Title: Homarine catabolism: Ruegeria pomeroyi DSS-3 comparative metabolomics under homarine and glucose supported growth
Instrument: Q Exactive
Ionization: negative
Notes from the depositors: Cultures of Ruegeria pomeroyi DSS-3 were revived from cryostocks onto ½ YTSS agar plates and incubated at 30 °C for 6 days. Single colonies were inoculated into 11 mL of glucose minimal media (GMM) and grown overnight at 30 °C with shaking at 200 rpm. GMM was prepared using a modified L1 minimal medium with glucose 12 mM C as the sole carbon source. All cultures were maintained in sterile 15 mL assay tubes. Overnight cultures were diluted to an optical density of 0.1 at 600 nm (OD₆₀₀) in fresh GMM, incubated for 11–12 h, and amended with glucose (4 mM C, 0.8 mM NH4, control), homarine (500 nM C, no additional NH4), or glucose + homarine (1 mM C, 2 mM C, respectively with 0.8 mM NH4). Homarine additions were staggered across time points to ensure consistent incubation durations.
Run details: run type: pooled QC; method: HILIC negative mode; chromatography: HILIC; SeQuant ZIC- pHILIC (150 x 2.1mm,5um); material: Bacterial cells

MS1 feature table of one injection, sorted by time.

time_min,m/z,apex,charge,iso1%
8.13,210.0589,1.2e5,-,-
8.13,292.0047,6.7e4,-,-
8.15,61.9981,1.3e5,-,-
8.15,302.6824,7.5e4,-,-
8.15,410.8371,5.5e4,-,-
8.16,301.6831,3.5e5,-,-
8.16,305.6791,2.6e5,-,-
8.16,256.8788,1.5e5,-,-
8.16,74.0235,9.4e4,-,-
8.16,108.0555,8.5e4,-,-
8.16,115.0389,5.4e4,-,-
8.16,135.0554,5.4e4,-,-
8.16,134.0713,5.3e4,-,-
8.16,61.0047,4.5e4,-,-
8.16,162.8402,4.3e4,-,-
8.18,61.1154,1.7e5,-,-
8.18,156.9956,6.7e4,-,-
8.20,222.7643,3.6e5,-,-
8.20,145.0510,3.5e5,-,-
8.20,120.0555,3.1e5,-,-
8.20,163.0616,3.1e5,-,-
8.20,131.0352,2.9e5,-,-
8.20,224.7624,2.8e5,-,-
8.20,148.0506,2.7e5,-,-
8.20,92.0242,2.6e5,-,-
8.20,171.0668,2.6e5,-,-
8.20,118.0399,2.5e5,-,-
8.20,122.0348,2.3e5,-,-
8.20,130.0400,2.0e5,-,-
8.20,157.0509,1.8e5,-,-
8.20,175.0617,1.8e5,-,-
8.20,177.0773,1.5e5,-,-
8.20,96.9589,1.4e5,-,-
8.20,220.7664,1.4e5,-,-
8.20,93.0333,1.3e5,-,-
8.20,172.0620,1.3e5,-,-
8.20,144.0557,1.1e5,-,-
8.20,90.9701,1.0e5,-,-
8.20,152.0456,9.8e4,-,-
8.20,135.0665,9.7e4,-,-
8.20,198.0779,9.5e4,-,-
8.20,173.0461,9.4e4,-,-
8.20,133.0396,8.8e4,-,-
8.20,108.0192,8.8e4,-,-
8.20,121.0396,8.1e4,-,-
8.20,146.0714,7.8e4,-,-
8.20,149.0458,7.6e4,-,-
8.20,187.0618,7.4e4,-,-
8.20,162.0777,6.9e4,-,-
8.20,89.0132,4.5e4,-,-
8.20,123.0189,4.2e4,-,-
8.22,108.9951,6.4e4,-,-
8.22,117.0909,6.1e4,-,-
8.22,87.0075,5.6e4,-,-
8.22,119.0603,5.0e4,-,-
8.25,66.0085,1.8e5,-,-
8.25,101.0596,1.1e5,-,-
8.25,67.0289,7.3e4,-,-
8.25,69.0081,7.2e4,-,-
8.25,183.0669,6.4e4,-,-
8.25,161.0824,5.5e4,-,-
8.25,226.8433,5.2e4,-,-
8.26,89.0231,7.4e4,-,-
8.28,138.0663,1.1e5,-,-
8.28,113.0345,6.1e4,-,-
8.28,290.0068,5.9e4,-,-
8.30,473.2826,5.6e4,-,-
8.30,61.0037,5.3e4,-,-
8.30,221.1542,5.1e4,-,-
8.30,123.9567,4.1e4,-,-
8.31,91.0208,8.2e4,-,-
8.33,314.8487,4.1e4,-,-
8.35,276.8638,6.2e4,-,-
8.36,333.8589,1.0e5,-,-
8.36,334.8563,7.9e4,-,-
8.36,111.0188,7.8e4,-,-
8.36,239.1399,6.4e4,-,-
8.36,103.0388,5.2e4,-,-
8.36,94.0286,4.0e4,-,-
8.38,96.9836,1.3e5,-,-
8.38,154.0864,4.1e4,-,-
8.38,118.9103,3.7e4,-,-
8.39,331.8610,1.2e5,-,-
8.39,312.8509,4.9e4,-,-
8.41,408.8387,1.5e5,-,-
8.43,410.8366,1.5e5,-,-
8.43,61.0167,1.4e5,-,-
8.43,336.3275,4.0e4,-,-
8.44,100.9844,1.2e5,-,-
8.44,313.9311,5.8e4,-,-
8.44,117.0910,5.1e4,-,-
8.44,234.9322,4.2e4,-,-
8.48,61.0359,9.7e4,-,-
8.48,156.9432,5.7e4,-,-
8.48,146.0237,4.0e4,-,-
8.48,392.8260,3.6e4,-,-
8.49,115.0057,4.7e4,-,-
8.51,194.9393,1.6e5,-,-
8.51,77.9683,1.2e5,-,-
8.51,332.8839,3.5e4,-,-
